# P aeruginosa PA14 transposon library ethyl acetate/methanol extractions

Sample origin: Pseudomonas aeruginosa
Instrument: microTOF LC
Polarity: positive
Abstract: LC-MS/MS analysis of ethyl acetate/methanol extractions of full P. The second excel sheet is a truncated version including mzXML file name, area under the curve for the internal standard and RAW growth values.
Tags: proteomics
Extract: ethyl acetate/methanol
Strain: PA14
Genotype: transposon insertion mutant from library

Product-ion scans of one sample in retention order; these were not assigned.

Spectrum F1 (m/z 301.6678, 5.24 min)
[85.028;24 97.025;28 118.066;24 132.962;18 146.058;26 147.061;16 153.026;28 159.066;38 160.075;24 172.080;18 174.058;24 175.065;37 176.992;22 183.081;25 184.074;24 185.057;20 186.057;24 188.074;25 197.113;20 200.078;16 205.095;15 209.094;20 213.076;17 214.119;16 217.124;26 219.072;21 221.067;16 228.088;16 230.124;21 241.071;23 245.103;100 249.104;24 250.070;17 259.101;19 261.157;15 299.225;40]

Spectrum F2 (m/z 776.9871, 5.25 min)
[85.029;10 129.057;16 153.123;10 171.135;21 191.022;7 221.039;10 245.036;14 263.044;14 263.115;12 287.121;7 290.162;9 302.194;9 305.125;16 313.135;11 323.136;9 329.130;7 331.145;7 349.144;12 366.211;13 373.156;8 391.162;19 397.228;15 409.175;10 415.235;13 433.254;11 451.279;17 451.772;9 452.773;7 543.287;49 544.290;13 561.293;100 562.296;40 563.299;8 585.370;9 586.380;7 756.500;7]

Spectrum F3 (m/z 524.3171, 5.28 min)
[85.031;19 98.975;10 153.125;13 158.999;9 173.010;13 185.018;8 185.087;9 203.023;17 203.095;12 209.085;14 211.131;59 219.018;7 221.028;14 221.102;11 227.093;19 228.098;9 245.033;19 245.109;27 263.050;19 263.117;34 269.110;18 281.126;16 287.114;18 305.128;31 313.137;10 317.129;13 331.142;19 335.138;10 347.147;9 357.191;59 373.220;13 381.260;100 391.148;9 409.170;15 415.233;13 433.247;14]

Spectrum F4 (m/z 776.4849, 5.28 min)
[85.031;17 129.060;11 130.057;10 153.127;19 170.997;8 171.137;7 191.021;8 203.028;11 246.039;9 263.051;19 263.114;11 264.041;7 281.146;13 287.118;11 290.155;9 305.123;22 317.126;15 323.139;14 329.120;11 331.144;9 347.137;11 355.219;7 373.152;14 378.262;8 391.162;9 409.178;18 415.226;7 433.246;8 451.279;15 451.787;9 543.285;42 544.286;9 561.293;100 562.300;27 563.308;9 755.489;9]

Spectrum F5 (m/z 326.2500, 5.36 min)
[134.044;10 137.005;15 159.069;63 165.032;15 172.072;100 177.042;16 179.040;14 179.998;13 183.063;12 184.077;37 185.087;10 187.017;10 187.087;16 190.033;17 191.028;17 198.093;51 199.100;21 203.087;17 207.081;14 211.015;14 221.095;12 225.046;17 225.113;12 245.107;11 249.063;15 253.113;29 263.123;15 264.121;10 271.125;11 274.139;10 275.153;15 282.325;10 289.142;14 296.189;12 315.154;13 324.238;73]

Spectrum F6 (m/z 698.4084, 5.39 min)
[83.047;13 85.034;23 95.083;14 111.043;15 129.059;32 135.013;15 171.069;17 173.012;31 182.995;14 185.016;36 185.087;17 199.168;24 203.022;23 211.135;35 221.037;23 245.038;36 263.042;29 271.118;14 305.113;17 315.107;81 316.117;17 329.132;16 333.119;20 345.156;22 357.187;27 373.164;20 391.166;18 406.790;22 409.178;26 409.294;100 503.239;43 531.273;14 537.225;29 555.224;14 555.351;22 590.334;14]

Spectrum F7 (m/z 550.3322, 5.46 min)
[89.059;16 110.973;10 161.133;13 169.044;26 173.003;11 177.000;12 197.095;11 203.100;17 209.082;18 211.135;66 216.073;12 221.029;18 226.943;15 227.135;13 237.079;11 245.028;22 247.105;12 260.166;16 263.108;18 266.031;13 288.200;23 288.322;11 295.115;13 297.123;12 305.131;17 308.044;15 313.114;12 331.144;11 343.972;11 357.195;46 358.177;11 391.155;12 399.227;15 407.279;100 417.960;11 496.773;13]

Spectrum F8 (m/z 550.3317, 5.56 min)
[71.051;9 98.975;13 161.134;9 177.009;23 185.009;13 187.055;15 189.016;8 193.080;8 195.016;14 205.049;8 211.130;46 219.018;12 221.105;10 235.099;10 245.029;14 254.109;12 263.046;13 263.124;11 270.793;8 271.125;19 287.120;12 305.124;14 317.132;15 331.145;14 335.140;10 347.143;14 357.192;74 358.195;14 373.139;9 391.169;19 407.275;100 409.175;29 410.169;13 423.245;11 546.982;11 548.354;9]

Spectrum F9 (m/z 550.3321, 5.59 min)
[87.050;14 128.991;17 135.117;25 161.133;16 173.012;35 182.994;25 185.087;31 191.022;15 201.013;14 203.022;16 205.085;15 209.038;14 211.130;63 219.021;16 221.106;32 227.113;15 237.148;14 263.041;19 263.117;14 271.123;24 281.127;16 288.189;22 289.120;21 301.136;14 313.144;29 323.133;20 329.132;23 331.143;37 357.183;100 391.169;19 407.274;87 409.169;26 423.246;15 441.263;14 461.278;15 547.354;16]

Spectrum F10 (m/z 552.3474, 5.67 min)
[85.030;12 98.973;17 134.998;10 185.013;19 187.057;11 191.021;20 199.171;14 203.028;9 211.129;50 214.119;10 219.015;9 221.105;24 239.160;25 243.154;9 254.149;10 273.141;15 274.172;10 285.085;9 286.184;10 291.147;13 304.163;9 305.120;30 309.114;10 312.006;12 317.127;13 318.123;9 331.138;11 347.145;9 349.153;12 357.189;65 366.239;10 385.219;12 391.162;11 409.289;100 425.250;24 443.270;15]

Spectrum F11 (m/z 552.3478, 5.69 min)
[85.028;12 111.047;10 125.993;9 128.986;9 167.003;20 170.989;9 185.014;24 203.024;17 209.085;21 211.134;38 217.067;13 221.037;12 231.130;10 239.157;22 245.107;15 249.163;11 260.930;10 263.032;18 263.109;15 273.139;22 287.116;19 289.145;13 291.148;17 304.674;11 305.128;15 312.152;10 313.097;17 349.163;11 357.184;77 358.187;9 385.217;26 409.183;12 409.293;100 443.261;12 466.258;11 537.373;10]

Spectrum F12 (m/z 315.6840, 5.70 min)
[87.032;10 118.066;9 124.986;8 130.060;10 146.062;29 147.069;9 158.097;8 159.064;12 162.049;8 163.969;8 171.047;8 171.105;7 172.074;11 174.054;30 175.062;100 176.069;19 184.083;7 186.055;15 188.072;32 189.072;15 200.068;9 202.088;7 203.009;11 216.101;8 225.104;7 227.107;8 231.130;8 248.942;8 255.115;9 260.046;7 263.116;12 296.321;13 305.108;7 312.888;8 313.008;9 313.200;8]

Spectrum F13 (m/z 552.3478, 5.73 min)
[98.979;12 99.045;12 153.120;12 166.998;14 169.047;18 175.030;12 177.008;13 187.061;25 199.168;12 211.136;45 214.128;12 219.025;12 237.154;13 239.165;20 240.131;15 245.108;39 255.098;13 263.079;23 273.140;29 286.187;14 291.158;13 293.017;14 305.128;53 311.116;22 313.135;12 329.122;12 346.163;12 357.183;100 385.211;22 407.278;14 409.293;57 443.266;20 452.229;15 461.286;19 487.385;12 526.192;13]

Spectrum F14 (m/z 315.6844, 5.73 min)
[96.017;10 142.064;8 146.065;16 147.069;22 148.075;8 165.040;6 174.053;9 175.062;100 175.967;10 176.064;18 184.074;12 186.059;35 188.073;28 189.083;20 190.084;7 200.059;11 201.079;7 202.096;7 204.064;7 211.840;7 214.072;8 215.090;8 222.063;7 222.985;7 228.087;8 230.114;9 243.064;9 245.095;9 257.175;8 263.107;10 273.126;8 296.329;13 297.331;7 299.214;8 306.781;11 313.200;7]

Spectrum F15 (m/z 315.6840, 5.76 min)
[104.048;16 130.067;13 132.052;12 146.058;44 147.071;22 159.065;14 161.052;12 170.065;19 170.972;15 172.100;14 174.054;41 175.065;85 176.072;11 186.055;27 188.068;100 189.077;9 202.084;10 217.076;11 228.116;15 229.119;16 238.297;20 258.711;17 273.144;12 280.134;13 296.189;20 296.332;41 297.342;14 313.196;14]

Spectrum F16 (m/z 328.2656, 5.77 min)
[71.045;13 83.047;14 98.977;17 120.027;16 139.004;13 144.039;13 159.069;18 169.060;14 181.059;14 185.080;20 191.020;17 193.058;15 199.068;32 203.048;18 203.122;15 204.068;15 209.078;22 213.084;19 217.047;20 221.076;14 227.093;36 228.068;13 228.102;13 231.123;41 237.120;27 245.102;100 246.112;20 255.130;34 256.141;14 257.134;25 263.116;67 269.084;13 273.135;95 291.147;45 305.122;27 326.249;75]

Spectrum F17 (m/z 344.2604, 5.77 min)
[159.070;100 160.070;50 172.074;20 175.052;19 186.103;25 187.104;27 189.071;27 198.090;25 230.113;20 284.267;28 342.254;77]

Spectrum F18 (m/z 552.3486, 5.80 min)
[85.029;10 116.990;9 143.002;11 153.131;12 177.009;9 185.011;16 203.099;11 211.129;76 219.027;9 221.038;12 237.126;9 239.162;17 245.029;28 245.106;8 255.122;8 263.047;12 273.143;25 281.052;11 281.129;22 287.113;20 291.145;16 305.128;8 315.152;20 317.129;13 333.159;15 357.185;64 377.176;9 383.171;12 385.214;17 391.166;10 409.173;22 409.289;100 411.186;9 425.256;9 437.200;9 443.272;21]

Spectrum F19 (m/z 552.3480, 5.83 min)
[180.066;14 185.009;20 187.052;13 200.998;16 203.028;27 203.091;16 204.028;12 209.080;12 211.132;43 221.105;19 239.159;31 245.103;12 249.134;13 263.044;33 263.112;18 268.167;16 269.934;16 281.127;17 287.120;23 292.025;19 297.129;14 305.131;19 315.148;22 341.153;17 351.105;14 357.182;60 383.231;17 385.225;30 389.104;15 396.317;13 409.293;100 425.272;14 438.176;13 443.261;40 449.213;13 461.287;19]

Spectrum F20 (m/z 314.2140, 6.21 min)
[72.081;7 97.095;6 98.975;6 146.058;4 167.078;11 169.136;7 172.075;7 174.065;7 175.063;28 176.071;19 184.075;12 186.060;6 187.061;8 188.069;39 189.075;16 193.063;5 200.069;6 203.092;6 214.086;5 230.114;7 241.141;5 249.748;7 258.159;5 274.171;5 296.327;17 298.334;4 312.194;16 314.210;100]

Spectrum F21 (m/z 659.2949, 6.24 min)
[147.116;9 239.244;5 289.201;6 337.016;7 399.216;9 449.200;5 517.038;5 582.238;5 637.475;6 659.291;100]

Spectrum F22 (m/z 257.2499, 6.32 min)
[91.055;16 130.067;12 146.062;24 147.072;10 159.060;9 161.085;10 175.064;67 186.056;100 188.071;21 189.071;12 198.925;20 200.077;12 234.944;14]

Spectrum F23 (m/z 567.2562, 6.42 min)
[121.105;5 151.147;6 167.160;6 264.205;4 266.156;9 280.124;8 282.151;6 283.280;5 284.168;5 286.177;5 288.199;4 294.061;100 295.065;42 295.193;5 296.069;6 303.075;5 312.074;6 331.208;6 387.233;4 426.224;6 439.218;8 440.755;6 508.283;3 509.226;5 510.219;5 523.434;4 547.310;6 567.255;31]

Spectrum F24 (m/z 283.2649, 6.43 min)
[69.072;21 104.067;7 117.071;6 118.066;12 121.105;7 130.060;9 149.132;10 161.045;6 174.052;25 175.063;59 175.157;7 176.069;18 177.162;6 184.074;6 186.055;100 188.071;22 189.078;10 197.105;7 198.089;7 200.071;37 201.080;20 202.084;20 207.218;9 210.164;6 214.082;16 216.111;6 226.081;11]

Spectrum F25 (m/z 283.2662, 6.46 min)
[98.070;5 118.066;5 121.105;6 131.051;6 146.057;6 147.069;10 159.069;5 171.064;4 174.056;7 175.062;39 176.073;5 184.074;13 186.056;100 188.069;15 199.060;4 200.079;4 201.080;5 213.067;5 216.106;5 226.097;6 258.189;4 268.084;7]

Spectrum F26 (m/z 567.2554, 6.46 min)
[81.073;4 111.074;5 177.170;4 186.182;3 244.169;3 247.236;5 251.069;4 265.107;4 265.252;3 266.065;6 266.250;4 268.073;3 282.152;3 286.195;7 288.190;6 294.063;100 295.068;17 296.113;3 303.330;3 331.225;3 380.191;4 439.712;5 440.220;5 505.794;3 523.271;6 567.253;22]

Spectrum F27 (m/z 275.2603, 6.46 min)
[130.075;11 146.060;25 175.065;100 183.988;11 188.077;26 189.091;9 259.204;13 273.211;13]

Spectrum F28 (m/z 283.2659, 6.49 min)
[92.048;8 123.119;6 134.111;6 139.110;5 142.065;8 146.066;16 151.147;6 159.070;6 174.028;5 175.066;28 176.069;5 180.084;5 186.055;100 188.071;30 189.081;6 191.181;6 200.074;4 201.073;5 202.091;9 210.091;5 214.092;6 227.088;4]

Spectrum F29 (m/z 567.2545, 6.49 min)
[83.083;4 97.070;6 111.081;6 119.093;5 121.105;5 149.132;4 163.153;7 168.010;6 171.031;5 186.051;6 195.168;5 224.206;4 238.190;5 247.236;6 248.250;7 251.019;5 265.242;10 266.067;12 266.250;6 269.129;6 282.137;6 286.176;4 294.061;100 295.070;7 296.075;5 307.195;4 308.190;6 310.185;4 310.320;5 350.112;5 377.152;5 396.127;4 435.193;5 529.592;4 561.222;5 567.247;23]

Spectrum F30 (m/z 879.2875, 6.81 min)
[116.058;8 172.115;28 173.119;4 286.038;6 287.034;4 288.030;4 471.102;100 472.107;18 473.101;48 474.104;8]

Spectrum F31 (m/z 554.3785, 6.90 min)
[159.133;7 191.057;9 202.120;8 214.128;6 270.185;13 297.332;6 299.368;6 340.341;6 357.195;10 371.171;6 381.110;6 551.381;24 551.619;9 552.414;9 552.616;9 554.374;100]

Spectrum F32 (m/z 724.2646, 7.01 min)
[226.959;3 279.126;3 302.978;4 333.028;3 338.114;3 349.071;3 351.046;3 359.050;7 360.048;4 361.056;4 403.113;7 415.104;5 416.118;4 437.073;3 493.151;4 580.537;6 605.275;3 627.176;9 653.170;4 667.207;15 668.223;8 669.208;6 683.241;100 684.243;21 685.237;54 685.451;24 686.233;10 686.444;5]

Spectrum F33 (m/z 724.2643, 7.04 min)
[213.181;4 226.947;4 242.194;5 258.172;4 301.141;4 319.144;4 333.034;4 349.096;5 359.047;4 362.085;4 377.071;6 381.079;6 398.088;4 399.064;5 403.119;5 415.111;9 416.118;4 417.098;3 433.125;4 493.180;3 495.263;4 496.270;4 556.062;3 579.538;4 630.182;4 667.207;24 668.202;6 669.186;8 683.240;100 684.242;43 685.241;33 685.445;34 685.727;4 686.246;11 686.452;8 695.324;5]

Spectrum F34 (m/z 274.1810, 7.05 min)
[144.049;8 146.060;5 158.064;8 159.072;30 160.070;14 172.080;10 173.086;17 175.065;72 176.067;6 186.057;16 188.071;8 189.074;5 202.084;13 258.149;13 271.123;7 272.197;32 274.185;100]

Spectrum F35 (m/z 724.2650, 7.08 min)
[283.324;4 333.031;10 359.053;10 361.058;4 399.077;5 401.082;4 403.114;5 415.119;5 417.096;4 433.116;5 627.182;8 667.201;15 668.203;4 669.204;7 683.237;100 684.242;25 685.230;43 685.443;55 686.232;6 686.443;24 687.201;3]

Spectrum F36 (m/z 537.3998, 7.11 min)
[269.264;1 276.117;1 284.204;1 286.181;3 369.205;3 371.197;1 483.090;1 533.015;1 537.395;100]

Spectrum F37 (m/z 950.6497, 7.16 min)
[286.181;100 287.183;16 288.197;86 289.199;19]

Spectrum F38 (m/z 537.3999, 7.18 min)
[198.099;1 226.176;1 261.085;1 286.185;3 367.106;1 369.192;2 370.188;1 471.102;1 534.392;1 535.393;1 537.393;100]

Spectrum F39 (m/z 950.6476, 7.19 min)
[286.181;100 287.183;17 288.196;83 289.199;14]

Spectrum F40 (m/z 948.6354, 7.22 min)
[286.182;100 287.184;14 288.198;66 289.198;12]
